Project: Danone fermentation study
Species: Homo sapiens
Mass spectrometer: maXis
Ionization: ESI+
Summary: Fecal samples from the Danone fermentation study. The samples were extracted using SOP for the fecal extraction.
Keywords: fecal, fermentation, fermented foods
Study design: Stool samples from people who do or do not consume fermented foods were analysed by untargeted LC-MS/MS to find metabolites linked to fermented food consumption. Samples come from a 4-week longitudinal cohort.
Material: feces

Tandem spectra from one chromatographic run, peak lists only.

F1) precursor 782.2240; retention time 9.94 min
87.0429; 30,
99.0799; 21,
101.0951; 19,
117.0880; 34,
215.1441; 32,
363.9153; 29,
371.2442; 28,
383.2657; 20,
389.2494; 31,
409.2659; 20,
438.2881; 41,
438.7875; 21,
467.3163; 34,
554.8755; 26,
563.3765; 19,
641.4398; 20,
680.4697; 22,
737.5060; 27,
778.5406; 22,
779.5264; 30,
779.5798; 19,
780.5214; 19,
780.5826; 30,
782.2221; 100

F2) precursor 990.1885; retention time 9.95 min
81.0312; 2,
115.0731; 4,
117.0886; 2,
159.1363; 2,
175.1282; 1,
200.1318; 1,
255.1541; 2,
273.1827; 2,
302.7072; 1,
331.2084; 2,
389.2566; 2,
447.2950; 2,
505.3222; 2,
563.3759; 3,
621.4124; 2,
679.4498; 1,
680.4641; 2,
737.5037; 3,
795.5676; 2,
853.5673; 2,
911.6223; 2,
943.6746; 1,
960.1488; 2,
960.6559; 2,
961.1571; 2,
969.6747; 1,
985.7153; 1,
986.1995; 6,
986.7029; 5,
986.9269; 1,
987.2068; 15,
987.5834; 2,
987.7131; 22,
988.2081; 13,
988.6728; 22,
990.1884; 100

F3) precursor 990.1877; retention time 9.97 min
87.0431; 2,
99.0805; 1,
101.0973; 1,
157.1254; 1,
175.1331; 1,
203.1241; 1,
215.1656; 1,
244.1632; 1,
371.2433; 1,
387.2397; 1,
447.2892; 2,
505.3349; 2,
506.3332; 1,
563.3753; 2,
621.4189; 2,
679.4590; 2,
680.4594; 2,
737.5045; 2,
738.5095; 1,
795.5421; 2,
853.5869; 3,
911.6259; 3,
912.6207; 1,
961.1935; 1,
965.6735; 1,
966.1748; 1,
970.6628; 1,
986.1912; 2,
986.6994; 4,
987.1107; 1,
987.2101; 16,
987.7123; 13,
988.2100; 11,
988.4211; 1,
988.6738; 18,
990.1908; 100

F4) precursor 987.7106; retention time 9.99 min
87.0411; 9,
99.0772; 8,
117.0899; 12,
157.1224; 14,
175.1305; 11,
186.1251; 6,
233.1714; 9,
273.1929; 6,
313.1932; 7,
371.2374; 12,
389.2695; 8,
447.2911; 9,
505.3344; 10,
563.3716; 11,
621.4198; 13,
622.4196; 7,
679.4568; 18,
680.4457; 8,
737.4999; 15,
738.4904; 8,
795.5368; 19,
795.5815; 12,
796.5466; 7,
851.5631; 6,
853.5799; 18,
854.5845; 9,
911.6243; 10,
966.1644; 8,
984.7340; 7,
985.2462; 8,
985.7315; 11,
986.1821; 28,
987.7099; 100

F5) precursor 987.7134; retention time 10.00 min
87.0426; 19,
99.0786; 6,
117.0905; 15,
175.1322; 15,
215.1510; 7,
291.2191; 6,
313.1985; 5,
331.2142; 7,
447.2930; 9,
503.3252; 5,
505.3365; 13,
545.3643; 5,
563.3732; 11,
621.4167; 16,
622.4246; 11,
679.4568; 13,
680.4635; 7,
737.5035; 13,
738.5243; 6,
795.5460; 16,
796.5576; 8,
853.5938; 7,
854.5889; 6,
903.1140; 5,
911.6306; 7,
912.6183; 8,
966.1578; 7,
966.6412; 11,
967.1611; 5,
969.6714; 7,
983.7224; 9,
984.7401; 8,
985.2355; 10,
985.7310; 8,
986.1889; 19,
987.7130; 100

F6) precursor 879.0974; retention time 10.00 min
87.0470; 4,
102.0694; 4,
157.1252; 5,
158.1268; 8,
217.1057; 4,
345.2347; 4,
351.2401; 4,
365.1291; 5,
371.2554; 5,
451.2539; 4,
518.0856; 4,
565.4136; 4,
593.4441; 4,
595.2850; 5,
597.4049; 5,
826.5756; 12,
841.5835; 5,
855.6028; 13,
856.0757; 4,
856.1298; 5,
859.6862; 5,
874.6247; 4,
874.9791; 4,
875.6345; 13,
875.7178; 4,
876.0208; 4,
876.1073; 21,
876.6168; 27,
876.6924; 14,
877.0229; 5,
877.1067; 12,
877.4651; 4,
879.0992; 100

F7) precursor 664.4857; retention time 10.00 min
81.0305; 46,
87.0441; 52,
99.0803; 42,
101.0963; 39,
117.0900; 86,
175.1313; 67,
186.1246; 80,
215.1433; 55,
233.1792; 49,
247.8318; 49,
248.1659; 33,
267.1790; 62,
273.1835; 50,
302.2071; 32,
305.8711; 50,
331.2183; 56,
389.2525; 100,
447.2935; 84,
467.3141; 49,
467.8132; 44,
496.3339; 34,
496.8344; 41,
505.3379; 90,
506.3377; 39,
525.3472; 38,
563.3740; 42,
621.4218; 46,
660.1361; 33,
661.4506; 38

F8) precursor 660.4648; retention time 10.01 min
81.0296; 49,
99.0829; 26,
115.0734; 35,
117.0902; 78,
157.1062; 29,
175.1326; 90,
186.1247; 91,
197.1166; 24,
215.1454; 32,
233.1771; 85,
247.8279; 87,
273.1862; 66,
302.2114; 40,
305.8674; 43,
306.2047; 25,
313.1984; 32,
325.2238; 25,
331.2122; 25,
371.2404; 46,
371.7581; 25,
380.2463; 47,
389.2469; 47,
409.2671; 66,
438.2894; 45,
447.2928; 100,
467.3028; 29,
496.3324; 31,
496.8355; 41,
505.3359; 50,
525.3478; 38,
563.3790; 34,
621.4233; 54,
657.4471; 86,
657.4971; 55,
657.7686; 95,
658.1117; 33

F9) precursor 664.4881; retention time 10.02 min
81.0301; 54,
87.0432; 59,
99.0775; 53,
117.0897; 73,
175.1323; 37,
186.1231; 51,
215.1426; 34,
233.1763; 37,
247.8300; 50,
248.1675; 36,
267.1763; 78,
286.8612; 33,
302.2074; 33,
305.8748; 43,
331.2107; 38,
371.2428; 32,
389.2504; 73,
409.2690; 100,
438.2845; 36,
447.2927; 77,
467.3116; 38,
467.8071; 61,
496.8351; 43,
505.3347; 74,
506.3414; 32,
563.3768; 58,
621.4140; 89,
622.4286; 42,
661.4506; 34,
662.4561; 32

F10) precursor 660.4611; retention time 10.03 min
81.0299; 42,
87.0416; 65,
99.0799; 71,
101.0937; 42,
117.0891; 61,
157.1215; 37,
175.1299; 55,
215.1481; 43,
228.8181; 35,
233.1731; 80,
244.1650; 31,
247.8282; 82,
267.1761; 100,
273.1865; 44,
302.2035; 37,
331.2157; 49,
351.2242; 36,
371.2439; 61,
379.2383; 42,
380.2453; 63,
389.2486; 34,
409.2679; 100,
438.2923; 89,
447.2908; 94,
448.3047; 44,
467.3096; 56,
467.8126; 35,
496.3361; 56,
496.8339; 40,
505.3316; 78,
563.3754; 58,
621.4193; 64,
657.4438; 81,
657.7716; 39,
658.1112; 59,
658.5119; 46

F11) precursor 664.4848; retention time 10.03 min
81.0296; 50,
87.0424; 47,
99.0786; 34,
117.0900; 88,
175.1339; 56,
186.1225; 100,
215.1434; 50,
233.1752; 38,
247.8274; 61,
248.1631; 33,
267.1774; 59,
273.1859; 49,
286.8563; 54,
305.8729; 82,
306.2044; 61,
313.2010; 32,
325.2228; 40,
371.2380; 31,
389.2538; 56,
438.2860; 63,
438.7877; 41,
447.2940; 87,
448.2943; 32,
467.3107; 48,
467.8097; 39,
496.3299; 51,
505.3313; 48,
525.3494; 36,
563.3740; 80,
621.4205; 60

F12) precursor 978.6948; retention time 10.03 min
87.0433; 35,
99.0788; 21,
117.0919; 72,
175.1323; 68,
203.1261; 24,
215.1508; 24,
233.1786; 41,
244.1687; 27,
302.2073; 41,
311.2148; 17,
331.2310; 29,
360.2460; 21,
389.2655; 30,
418.2996; 20,
447.2936; 25,
505.3279; 27,
505.8633; 23,
563.3774; 27,
621.4163; 39,
622.4373; 20,
679.4641; 32,
680.4840; 26,
737.4968; 46,
738.5075; 28,
795.5357; 43,
796.5516; 21,
797.5546; 19,
853.5784; 27,
854.5726; 23,
911.6324; 20,
974.6698; 62,
975.1743; 100,
975.6602; 63,
976.1647; 32,
976.6778; 36,
976.7456; 24
